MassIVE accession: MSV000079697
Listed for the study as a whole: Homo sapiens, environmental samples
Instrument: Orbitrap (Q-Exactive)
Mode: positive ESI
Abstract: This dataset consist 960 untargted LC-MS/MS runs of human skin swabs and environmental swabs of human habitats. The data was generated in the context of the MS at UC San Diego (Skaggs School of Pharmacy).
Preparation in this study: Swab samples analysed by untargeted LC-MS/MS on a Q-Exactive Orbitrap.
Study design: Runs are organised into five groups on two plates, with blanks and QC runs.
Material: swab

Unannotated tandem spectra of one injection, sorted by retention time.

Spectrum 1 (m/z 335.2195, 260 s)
<peaks>
[81.070]=824
[85.065]=656
[93.070]=816
[95.050]=541
[95.086]=1000
[99.044]=643
[99.081]=520
[105.070]=517
[107.086]=986
[109.065]=756
[109.101]=592
[111.081]=560
[119.086]=579
[121.101]=618
[123.081]=732
[125.096]=934
[127.077]=680
[127.112]=462
[133.103]=505
[135.080]=465
[137.096]=463
[147.117]=438
[149.096]=560
[151.112]=722
[159.117]=493
[167.106]=440
[317.215]=877
[319.195]=426
</peaks>

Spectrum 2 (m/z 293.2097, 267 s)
<peaks>
[81.070]=763
[83.086]=510
[93.070]=1000
[95.050]=470
[95.086]=835
[97.065]=415
[99.044]=704
[99.081]=558
[105.070]=442
[107.086]=836
[109.065]=570
[109.101]=694
[111.081]=523
[119.086]=577
[121.101]=626
[123.042]=497
[123.081]=585
[125.096]=921
[127.112]=504
[133.101]=673
[135.080]=430
[135.117]=513
[137.096]=480
[149.096]=421
[151.112]=734
[275.205]=507
[277.184]=386
[277.220]=548
</peaks>

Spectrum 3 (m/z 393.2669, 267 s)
<peaks>
[81.070]=465
[85.065]=492
[93.070]=633
[95.086]=701
[97.065]=562
[99.044]=1000
[99.081]=396
[107.086]=768
[109.065]=568
[109.101]=500
[119.086]=505
[121.101]=500
[123.081]=645
[125.096]=999
[127.112]=544
[133.101]=439
[135.080]=437
[141.091]=471
[145.102]=393
[147.117]=428
[149.023]=807
[149.096]=503
[150.027]=425
[163.112]=522
[165.093]=429
[205.122]=561
[223.132]=458
[393.269]=628
</peaks>

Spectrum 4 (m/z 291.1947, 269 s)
<peaks>
[81.070]=692
[93.070]=927
[95.049]=557
[95.086]=727
[99.044]=769
[99.081]=510
[105.070]=584
[107.086]=1000
[109.065]=744
[109.101]=622
[111.081]=504
[119.086]=713
[121.101]=706
[123.081]=687
[125.096]=967
[127.112]=609
[133.101]=627
[135.080]=993
[137.096]=509
[145.101]=522
[147.117]=507
[149.096]=625
[151.112]=701
[163.112]=620
[233.154]=832
[242.247]=707
[273.189]=693
[275.205]=853
</peaks>

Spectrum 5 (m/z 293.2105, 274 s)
<peaks>
[79.055]=299
[81.070]=686
[83.086]=285
[93.070]=609
[95.050]=492
[95.086]=697
[99.044]=386
[99.081]=421
[105.070]=372
[107.086]=1000
[109.065]=358
[109.101]=522
[119.086]=406
[121.101]=707
[123.081]=469
[125.096]=910
[133.101]=470
[135.117]=396
[137.096]=397
[145.103]=289
[147.117]=365
[149.096]=554
[149.134]=303
[151.112]=647
[177.164]=685
[275.200]=805
[277.184]=296
[277.220]=319
</peaks>

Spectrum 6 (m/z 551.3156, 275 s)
<peaks>
[81.070]=314
[83.086]=235
[93.070]=291
[95.050]=233
[95.086]=336
[97.065]=224
[97.102]=306
[99.044]=377
[107.086]=407
[109.065]=234
[109.101]=226
[111.081]=250
[119.085]=198
[121.101]=209
[123.042]=199
[123.081]=335
[125.096]=506
[133.101]=191
[135.081]=221
[137.096]=201
[149.098]=262
[165.090]=234
[184.073]=271
[189.114]=258
[193.123]=284
[227.131]=311
[419.243]=236
[551.315]=1000
</peaks>

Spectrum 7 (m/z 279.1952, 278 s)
<peaks>
[81.070]=813
[93.070]=544
[95.086]=911
[97.065]=332
[99.081]=456
[105.070]=298
[107.086]=687
[109.065]=561
[109.102]=639
[111.082]=332
[111.118]=545
[119.087]=401
[121.101]=566
[123.081]=295
[125.060]=1000
[125.098]=302
[127.112]=413
[133.065]=359
[133.101]=327
[135.119]=585
[137.096]=312
[149.023]=397
[149.132]=404
[151.112]=313
[165.091]=483
[183.102]=360
[195.104]=322
[261.189]=390
</peaks>

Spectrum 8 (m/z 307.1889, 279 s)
<peaks>
[81.071]=369
[83.086]=480
[93.070]=1000
[95.086]=474
[99.081]=267
[105.070]=279
[107.086]=718
[109.065]=281
[109.101]=432
[119.086]=487
[121.101]=366
[123.081]=289
[125.096]=298
[127.112]=708
[133.101]=362
[135.080]=977
[145.101]=382
[147.117]=867
[153.091]=878
[161.132]=282
[167.107]=262
[171.117]=245
[189.127]=458
[191.107]=327
[207.138]=513
[289.184]=289
[289.221]=630
[291.200]=364
</peaks>

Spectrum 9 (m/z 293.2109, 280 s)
<peaks>
[81.070]=837
[93.070]=829
[95.050]=503
[95.086]=1000
[99.081]=738
[105.070]=482
[107.086]=829
[109.065]=451
[109.101]=665
[119.086]=554
[121.101]=671
[123.081]=526
[125.096]=635
[133.101]=633
[137.096]=625
[145.101]=424
[147.117]=485
[149.096]=512
[151.112]=978
[159.117]=431
[163.112]=670
[165.091]=445
[177.127]=479
[195.101]=432
[275.205]=732
[277.184]=499
[277.220]=414
[293.215]=903
</peaks>

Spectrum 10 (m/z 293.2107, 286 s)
<peaks>
[81.070]=759
[93.070]=717
[95.050]=488
[95.086]=760
[99.044]=829
[99.081]=892
[105.070]=513
[107.086]=685
[109.065]=389
[109.101]=830
[111.081]=399
[119.086]=497
[121.101]=650
[123.081]=566
[125.096]=573
[133.101]=617
[135.080]=397
[135.117]=508
[137.096]=453
[147.117]=405
[149.096]=417
[151.112]=1000
[179.107]=437
[193.122]=478
[275.205]=479
[277.184]=463
[277.220]=771
[293.215]=800
</peaks>

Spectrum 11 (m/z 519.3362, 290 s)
<peaks>
[81.070]=61
[83.050]=36
[93.070]=77
[95.050]=39
[95.086]=102
[97.065]=40
[97.102]=41
[99.045]=47
[107.086]=95
[109.065]=59
[109.102]=73
[111.081]=39
[119.086]=61
[121.101]=57
[123.081]=54
[125.096]=91
[133.101]=57
[135.080]=43
[137.132]=41
[145.101]=39
[147.117]=43
[149.096]=58
[151.112]=39
[163.075]=39
[163.112]=41
[167.106]=38
[227.127]=39
[519.333]=1000
</peaks>

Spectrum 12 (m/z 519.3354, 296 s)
<peaks>
[81.071]=71
[83.050]=37
[83.086]=37
[93.070]=79
[95.050]=40
[95.086]=85
[97.065]=40
[97.101]=48
[99.045]=45
[104.107]=69
[105.070]=38
[107.086]=94
[109.065]=55
[109.101]=72
[119.086]=38
[121.101]=53
[123.081]=54
[125.096]=95
[127.112]=38
[133.101]=52
[135.080]=36
[145.101]=46
[149.096]=50
[167.106]=37
[184.073]=104
[319.188]=39
[461.287]=37
[519.332]=1000
</peaks>

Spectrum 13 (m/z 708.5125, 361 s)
<peaks>
[85.077]=48
[327.078]=92
[383.140]=262
[384.142]=71
[439.203]=552
[440.206]=181
[495.265]=1000
[496.269]=404
[497.272]=51
[551.328]=425
[552.331]=217
[607.391]=396
[608.394]=220
[663.453]=346
[664.457]=213
[665.474]=44
</peaks>

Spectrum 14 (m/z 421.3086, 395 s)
<peaks>
[85.103]=7
[89.061]=13
[109.103]=9
[127.113]=9
[133.087]=20
[149.025]=11
[162.981]=12
[180.989]=81
[195.125]=7
[309.184]=59
[310.192]=10
[357.212]=10
[365.205]=13
[365.247]=172
[366.250]=53
[421.309]=1000
</peaks>

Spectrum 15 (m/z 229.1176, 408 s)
<peaks>
[81.046]=74
[95.062]=76
[106.040]=169
[107.062]=79
[110.072]=125
[120.057]=107
[122.073]=109
[134.073]=80
[136.088]=42
[146.073]=82
[147.068]=555
[147.081]=192
[148.076]=97
[148.089]=202
[149.084]=177
[161.084]=105
[173.084]=70
[175.100]=82
[187.098]=467
[188.094]=201
[188.108]=1000
[189.114]=233
[190.111]=110
[202.112]=99
[206.105]=53
</peaks>

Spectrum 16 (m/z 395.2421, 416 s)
<peaks>
[92.057]=43
[97.102]=38
[107.087]=67
[133.087]=46
[174.992]=41
[303.232]=114
[349.234]=448
[395.242]=1000
</peaks>

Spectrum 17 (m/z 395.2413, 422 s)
<peaks>
[85.066]=40
[90.978]=35
[108.927]=35
[112.088]=38
[143.971]=37
[158.965]=33
[206.118]=116
[303.234]=143
[349.234]=477
[350.241]=48
[378.345]=37
[379.198]=46
[395.241]=1000
</peaks>

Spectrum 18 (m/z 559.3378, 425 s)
<peaks>
[95.050]=61
[127.023]=70
[128.924]=93
[149.098]=42
[204.955]=89
[222.944]=41
[222.964]=725
[223.971]=42
[261.020]=49
[278.999]=56
[279.027]=1000
[280.030]=105
[281.029]=59
[335.089]=140
</peaks>

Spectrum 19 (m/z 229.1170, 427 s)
<peaks>
[81.046]=102
[95.062]=123
[106.040]=230
[107.062]=127
[109.077]=117
[110.073]=120
[120.057]=82
[122.071]=176
[146.073]=110
[147.068]=689
[147.081]=212
[148.075]=100
[148.089]=298
[149.072]=109
[149.084]=251
[151.100]=90
[161.084]=144
[163.100]=122
[165.010]=100
[173.084]=117
[187.098]=472
[188.094]=288
[188.108]=1000
[189.114]=336
[190.111]=93
[202.112]=89
[211.128]=73
[214.112]=83
</peaks>

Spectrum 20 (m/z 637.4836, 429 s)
<peaks>
[158.064]=43
[177.115]=43
[177.129]=192
[191.108]=78
[233.190]=601
[234.195]=82
[237.115]=78
[293.156]=77
[295.173]=253
[349.221]=201
[367.228]=56
[377.218]=55
[395.225]=95
[405.293]=50
[433.280]=49
[434.009]=48
[451.287]=74
[563.422]=222
[564.424]=178
[581.424]=86
[619.471]=1000
[620.473]=655
</peaks>

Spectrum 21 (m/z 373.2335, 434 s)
<peaks>
[90.977]=716
[103.076]=62
[327.192]=116
[327.226]=1000
[328.235]=240
[373.239]=214
</peaks>

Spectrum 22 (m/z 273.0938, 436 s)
<peaks>
[95.062]=23
[97.066]=36
[97.077]=31
[110.073]=38
[111.081]=40
[111.093]=23
[112.088]=32
[122.072]=25
[123.092]=24
[124.088]=25
[136.089]=67
[146.999]=36
[149.084]=37
[150.105]=119
[151.098]=25
[165.010]=102
[167.008]=27
[174.011]=121
[176.010]=28
[189.116]=34
[190.111]=25
[201.167]=40
[202.111]=28
[203.145]=27
[229.123]=28
[230.143]=37
[232.071]=33
[273.094]=1000
</peaks>

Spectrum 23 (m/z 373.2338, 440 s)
<peaks>
[90.977]=692
[196.071]=41
[283.268]=50
[327.226]=1000
[328.234]=147
[373.239]=97
</peaks>

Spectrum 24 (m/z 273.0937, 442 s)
<peaks>
[97.066]=27
[109.077]=33
[110.073]=36
[111.081]=29
[111.093]=30
[112.088]=40
[136.088]=75
[146.999]=41
[148.088]=28
[150.105]=91
[151.099]=28
[161.084]=25
[163.100]=26
[165.011]=77
[167.008]=25
[174.011]=96
[175.099]=27
[178.111]=23
[188.095]=26
[201.166]=34
[203.146]=29
[229.123]=33
[230.142]=31
[232.071]=26
[233.079]=39
[251.868]=27
[256.267]=28
[273.094]=1000
</peaks>

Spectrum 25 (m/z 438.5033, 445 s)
<peaks>
[83.086]=114
[85.102]=23
[90.978]=17
[99.057]=13
[129.120]=23
[129.129]=96
[133.087]=16
[153.070]=12
[214.255]=22
[239.155]=12
[240.215]=12
[287.142]=13
[299.058]=14
[357.427]=15
[438.503]=1000
</peaks>

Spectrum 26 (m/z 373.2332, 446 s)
<peaks>
[90.978]=701
[327.226]=1000
[328.236]=224
[373.236]=280
</peaks>

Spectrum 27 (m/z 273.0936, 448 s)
<peaks>
[83.062]=23
[88.077]=21
[95.087]=22
[108.057]=23
[110.073]=28
[111.081]=29
[112.088]=58
[122.072]=21
[124.088]=33
[136.088]=27
[146.999]=20
[148.088]=21
[150.103]=117
[151.099]=26
[163.099]=55
[165.011]=66
[167.008]=32
[174.009]=115
[175.100]=22
[176.009]=30
[190.110]=26
[201.166]=21
[203.145]=20
[204.128]=23
[216.128]=24
[232.072]=54
[233.079]=34
[273.094]=1000
</peaks>

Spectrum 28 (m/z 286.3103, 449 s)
<peaks>
[82.946]=237
[83.061]=45
[85.077]=47
[85.103]=212
[90.978]=50
[97.077]=53
[109.077]=51
[110.073]=78
[112.088]=54
[121.894]=45
[134.956]=44
[136.088]=92
[137.084]=50
[138.104]=64
[148.876]=46
[150.066]=53
[163.099]=69
[177.115]=65
[286.314]=1000
</peaks>

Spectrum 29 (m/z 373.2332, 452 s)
<peaks>
[90.977]=812
[327.227]=1000
[328.230]=299
[364.783]=45
[373.238]=195
</peaks>

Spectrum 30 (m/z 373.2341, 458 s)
<peaks>
[90.977]=647
[327.193]=63
[327.227]=1000
[328.229]=236
[373.236]=229
</peaks>
